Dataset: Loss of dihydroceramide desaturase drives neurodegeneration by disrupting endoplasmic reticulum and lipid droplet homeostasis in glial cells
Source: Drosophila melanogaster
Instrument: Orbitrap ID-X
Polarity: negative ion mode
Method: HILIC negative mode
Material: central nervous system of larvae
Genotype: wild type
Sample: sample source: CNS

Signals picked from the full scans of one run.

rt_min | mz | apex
6.35 | 127.015 | 2.4e3
6.35 | 205.072 | 2.2e3
6.35 | 201.113 | 2.0e3
6.35 | 168.020 | 2.0e3
6.35 | 127.040 | 1.9e3
6.35 | 182.047 | 1.8e3
6.37 | 446.152 | 1.3e4
6.37 | 487.131 | 1.1e4
6.37 | 159.031 | 9.2e3
6.37 | 99.019 | 8.1e3
6.37 | 147.026 | 7.5e3
6.37 | 85.029 | 7.1e3
6.37 | 132.020 | 5.6e3
6.37 | 102.020 | 4.9e3
6.37 | 148.052 | 3.8e3
6.37 | 112.004 | 2.5e3
6.37 | 157.087 | 2.4e3
6.37 | 135.020 | 2.3e3
6.40 | 244.059 | 1.3e4
6.40 | 157.052 | 1.1e4
6.40 | 251.004 | 9.7e3
6.40 | 511.108 | 8.8e3
6.40 | 323.029 | 8.1e3
6.40 | 182.059 | 5.8e3
6.40 | 328.981 | 5.4e3
6.40 | 341.004 | 4.2e3
6.40 | 319.044 | 4.1e3
6.40 | 164.072 | 4.1e3
6.40 | 93.046 | 3.4e3
6.40 | 77.014 | 2.2e3
6.40 | 122.024 | 2.0e3
6.43 | 104.034 | 2.2e4
6.43 | 303.053 | 2.0e4
6.43 | 129.018 | 2.0e4
6.43 | 145.013 | 1.9e4
6.43 | 96.969 | 1.9e4
6.43 | 74.024 | 1.8e4
6.43 | 103.040 | 1.7e4
6.43 | 300.049 | 5.2e3
6.43 | 302.057 | 4.1e3
6.43 | 124.040 | 3.7e3
6.43 | 250.008 | 3.0e3
6.46 | 145.012 | 1.7e4
6.46 | 85.029 | 8.2e3
6.46 | 169.012 | 4.6e3
6.46 | 139.051 | 2.6e3
6.46 | 73.029 | 2.2e3
6.49 | 168.989 | 1.1e4
6.49 | 317.028 | 7.9e3
6.49 | 133.041 | 4.4e3
6.49 | 338.988 | 4.2e3
6.49 | 133.014 | 3.7e3
6.49 | 115.040 | 3.3e3
6.49 | 148.051 | 2.9e3
6.49 | 87.045 | 2.8e3
6.49 | 74.991 | 2.1e3
6.49 | 246.968 | 2.0e3
6.53 | 118.051 | 6.6e3
6.53 | 107.025 | 5.8e3
6.53 | 130.041 | 4.6e3
6.53 | 88.004 | 4.6e3
6.53 | 118.041 | 3.8e3
6.53 | 214.043 | 3.5e3
6.53 | 108.020 | 2.8e3
6.53 | 81.046 | 2.6e3
6.53 | 105.046 | 2.5e3
6.53 | 134.036 | 1.9e3
6.53 | 82.041 | 1.9e3
6.56 | 111.020 | 6.1e3
6.56 | 130.051 | 5.1e3
6.56 | 137.035 | 4.1e3
6.56 | 155.046 | 3.4e3
6.56 | 115.051 | 3.0e3
6.56 | 120.057 | 2.8e3
6.56 | 123.056 | 2.5e3
6.56 | 101.061 | 2.2e3
6.56 | 93.046 | 2.2e3
6.56 | 203.067 | 2.1e3
6.56 | 86.025 | 2.1e3
6.59 | 83.025 | 2.3e4
6.59 | 229.012 | 2.0e4
6.59 | 255.229 | 1.2e4
6.59 | 116.035 | 1.1e4
6.59 | 148.040 | 8.8e3
6.59 | 95.025 | 7.1e3
6.59 | 133.014 | 6.0e3
6.59 | 154.947 | 5.9e3
6.59 | 135.045 | 5.5e3
6.59 | 173.495 | 5.0e3
6.59 | 194.905 | 4.7e3
6.59 | 160.025 | 4.4e3
6.59 | 109.041 | 4.4e3
6.59 | 142.051 | 4.4e3
6.59 | 96.009 | 3.6e3
6.59 | 154.026 | 3.5e3
6.59 | 174.946 | 2.9e3
6.59 | 164.071 | 2.8e3
6.59 | 94.030 | 2.4e3
6.59 | 232.925 | 2.1e3
6.59 | 122.025 | 1.9e3
